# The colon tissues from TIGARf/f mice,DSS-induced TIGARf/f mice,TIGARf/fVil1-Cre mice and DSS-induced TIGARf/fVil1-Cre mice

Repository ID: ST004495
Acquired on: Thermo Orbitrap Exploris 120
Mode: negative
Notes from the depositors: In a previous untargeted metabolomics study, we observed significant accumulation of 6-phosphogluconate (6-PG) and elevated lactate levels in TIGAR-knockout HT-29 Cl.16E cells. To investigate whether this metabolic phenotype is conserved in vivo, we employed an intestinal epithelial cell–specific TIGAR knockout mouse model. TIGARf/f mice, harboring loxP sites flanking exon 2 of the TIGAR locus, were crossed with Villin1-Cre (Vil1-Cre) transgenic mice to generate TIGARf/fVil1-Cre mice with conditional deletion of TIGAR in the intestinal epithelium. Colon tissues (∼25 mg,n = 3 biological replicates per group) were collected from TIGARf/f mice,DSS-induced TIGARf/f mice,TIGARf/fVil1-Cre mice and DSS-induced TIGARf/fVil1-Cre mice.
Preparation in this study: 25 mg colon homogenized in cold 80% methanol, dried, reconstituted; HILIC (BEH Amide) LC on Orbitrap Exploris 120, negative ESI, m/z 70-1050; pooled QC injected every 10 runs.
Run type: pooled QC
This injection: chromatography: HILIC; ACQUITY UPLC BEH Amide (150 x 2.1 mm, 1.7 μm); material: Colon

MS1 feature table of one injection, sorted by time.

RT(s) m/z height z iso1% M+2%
132 360.9696 2.9e4 - - -
132 211.9407 2.8e4 - - -
132 236.9508 2.7e4 - - -
132 280.9622 2.4e4 - - -
132 245.7977 2.3e4 - - -
133 157.0870 1.0e5 - - -
133 160.0374 8.4e4 - - -
133 285.9174 4.3e4 - - -
133 263.0651 3.8e4 - - -
133 361.9675 3.8e4 - - -
133 335.2230 3.6e4 - - -
133 390.9665 2.9e4 - - -
134 318.9532 3.2e4 - - -
134 196.9944 2.4e4 - - -
135 353.2324 6.1e4 - - -
135 214.0333 3.4e4 - - -
135 251.1288 3.2e4 - - -
135 227.9045 2.2e4 - - -
135 217.0169 5.0e4 - - -
135 233.1185 4.7e4 - - -
135 307.0501 3.8e4 - - -
135 168.9106 2.4e4 - - -
135 299.2592 2.3e4 - - -
135 313.1293 2.3e4 - - -
135 224.9928 2.1e4 - - -
136 237.9503 1.7e5 - - -
136 231.0640 1.5e5 - - -
136 332.0590 8.4e4 - - -
136 181.9951 5.8e4 - - -
136 219.9000 5.5e4 - - -
136 242.9206 5.5e4 - - -
136 213.9056 5.2e4 - - -
136 291.9888 5.1e4 - - -
136 221.9326 4.9e4 - - -
136 181.9114 4.8e4 - - -
136 203.9828 4.4e4 - - -
136 357.1198 3.9e4 - - -
136 220.9349 3.8e4 - - -
136 197.9303 3.8e4 - - -
136 353.9427 3.5e4 - - -
136 334.0559 3.4e4 - - -
136 234.0389 3.1e4 - - -
136 201.1495 2.6e4 - - -
136 178.9782 2.5e4 - - -
136 193.0870 2.4e4 - - -
136 241.1192 2.4e4 - - -
136 225.1107 2.3e4 - - -
136 365.0309 2.3e4 - - -
136 193.8543 2.1e4 - - -
136 298.0780 4.2e4 - - -
137 162.9824 3.0e4 - - -
138 247.0724 9.4e4 - - -
138 248.0793 5.5e4 - - -
138 156.9446 2.8e4 - - -
138 318.9744 2.7e4 - - -
138 329.2333 2.6e4 - - -
138 191.0351 2.4e4 - - -
139 317.9764 1.2e5 - - -
139 238.9481 1.2e5 - - -
139 204.0000 1.0e5 - - -
139 160.0374 9.6e4 - - -
139 195.9337 9.2e4 - - -
139 305.0975 6.9e4 - - -
139 239.9456 6.9e4 - - -
139 214.9037 6.2e4 - - -
139 181.0506 5.7e4 - - -
139 211.0590 4.5e4 - - -
139 243.0886 3.6e4 - - -
139 215.9019 3.4e4 - - -
139 375.1786 2.9e4 - - -
139 287.0448 2.4e4 - - -
139 319.9534 2.4e4 - - -
139 189.0304 2.4e4 - - -
139 209.0457 2.2e4 - - -
139 346.2591 2.1e4 - - -
139 265.0750 2.1e4 - - -
139 204.0530 6.8e4 - - -
139 193.9195 3.1e4 - - -
139 323.0862 3.0e4 - - -
139 202.9405 2.9e4 - - -
140 199.0613 8.6e4 - - -
140 205.0618 2.8e4 - - -
140 159.8705 2.7e4 - - -
141 264.1580 9.2e4 - - -
141 285.2070 7.0e4 - - -
141 230.9822 6.1e4 - - -
141 219.9171 6.0e4 - - -
141 154.9962 3.5e4 - - -
141 327.1538 3.3e4 - - -
141 225.1498 3.0e4 - - -
141 207.9146 2.7e4 - - -
141 195.9863 2.2e4 - - -
141 215.9588 2.2e4 - - -
141 240.9858 2.1e4 - - -
141 244.0726 2.1e4 - - -
141 298.0239 1.0e5 - - -
141 303.0850 2.4e4 - - -
142 220.9146 4.9e4 - - -
142 157.9707 2.2e5 - - -
142 221.0819 2.1e5 1 11 -
142 197.8942 1.5e5 - - -
142 199.8912 1.2e5 - - -
142 277.0596 8.1e4 - - -
142 184.9813 7.7e4 - - -
142 324.1791 7.0e4 - - -
142 301.1040 5.9e4 - - -
142 201.8898 5.7e4 - - -
142 233.1185 5.0e4 - - -
142 228.9255 4.2e4 - - -
142 192.8981 3.9e4 - - -
142 161.8675 3.8e4 - - -
142 279.0565 3.3e4 - - -
142 271.2068 3.2e4 - - -
142 221.9387 3.2e4 - - -
142 216.0416 2.8e4 - - -
142 191.8782 2.8e4 - - -
142 202.9632 2.6e4 - - -
142 182.0071 2.6e4 - - -
142 162.0772 2.3e4 - - -
142 206.0458 2.1e4 - - -
143 176.9975 9.7e4 - - -
143 216.9427 6.3e4 - - -
143 217.0166 5.4e4 - - -
143 215.9447 4.4e4 - - -
143 268.9635 4.2e4 - - -
143 263.9402 3.8e4 - - -
143 151.0513 3.7e4 - - -
143 257.9931 3.1e4 - - -
143 197.9719 2.8e4 - - -
143 248.0563 2.5e4 - - -
143 339.2322 2.4e4 - - -
143 189.1286 2.4e4 - - -
143 301.1291 2.3e4 - - -
143 335.2233 2.3e4 - - -
143 166.9838 2.1e4 - - -
143 247.0823 2.3e4 - - -
144 160.0374 9.7e4 - - -
144 161.0217 5.8e4 - - -
144 163.0260 2.6e4 - - -
145 191.0134 7.3e4 - - -
146 357.1200 3.0e4 - - -
146 186.8897 2.9e4 - - -
146 217.0614 3.7e4 - - -
147 268.0824 3.7e4 - - -
147 206.8795 3.1e4 - - -
147 282.2521 2.5e4 - - -
147 217.9284 2.2e4 - - -
148 240.9250 1.3e5 - - -
148 187.1340 1.1e5 - - -
148 328.1036 9.3e4 - - -
148 157.0870 8.9e4 - - -
148 202.8842 6.8e4 - - -
148 169.0407 5.9e4 - - -
148 212.1372 5.9e4 - - -
148 157.0506 4.4e4 - - -
148 243.9436 4.4e4 - - -
148 177.9680 3.9e4 - - -
148 279.9341 3.6e4 - - -
148 243.8861 3.5e4 - - -
148 220.9811 3.5e4 - - -
148 293.1381 3.0e4 - - -
148 179.9559 2.8e4 - - -
148 377.9662 2.7e4 - - -
148 378.9833 2.4e4 - - -
148 240.9535 2.3e4 - - -
148 346.2593 2.2e4 - - -
148 218.0571 2.1e4 - - -
148 174.0561 9.6e4 - - -
148 226.9290 7.0e4 - - -
148 346.1136 5.9e4 - - -
148 219.0776 4.5e4 - - -
148 221.8967 4.5e4 - - -
148 167.9394 4.3e4 - - -
148 294.9554 3.7e4 - - -
148 187.8847 3.6e4 - - -
148 326.9685 2.8e4 - - -
148 311.9493 2.6e4 - - -
148 245.9408 2.5e4 - - -
148 227.1652 2.4e4 - - -
148 184.0515 2.3e4 - - -
148 383.2224 2.1e4 - - -
148 165.0409 2.1e4 - - -
149 198.9765 1.3e5 - - -
149 264.0991 5.7e4 - - -
149 185.0116 5.5e4 - - -
149 249.9327 4.2e4 - - -
149 315.9477 3.5e4 - - -
149 250.9303 3.0e4 - - -
149 187.9999 3.0e4 - - -
149 159.0662 2.7e4 - - -
149 224.9930 2.3e4 - - -
149 268.0439 2.5e5 1 12 -
149 281.0343 2.5e5 1 13 -
149 291.9806 1.9e5 - - -
149 203.0871 1.3e5 - - -
149 160.0374 1.2e5 - - -
149 290.0259 1.2e5 - - -
149 300.0048 1.1e5 - - -
149 167.9795 9.9e4 - - -
149 234.9258 9.7e4 - - -
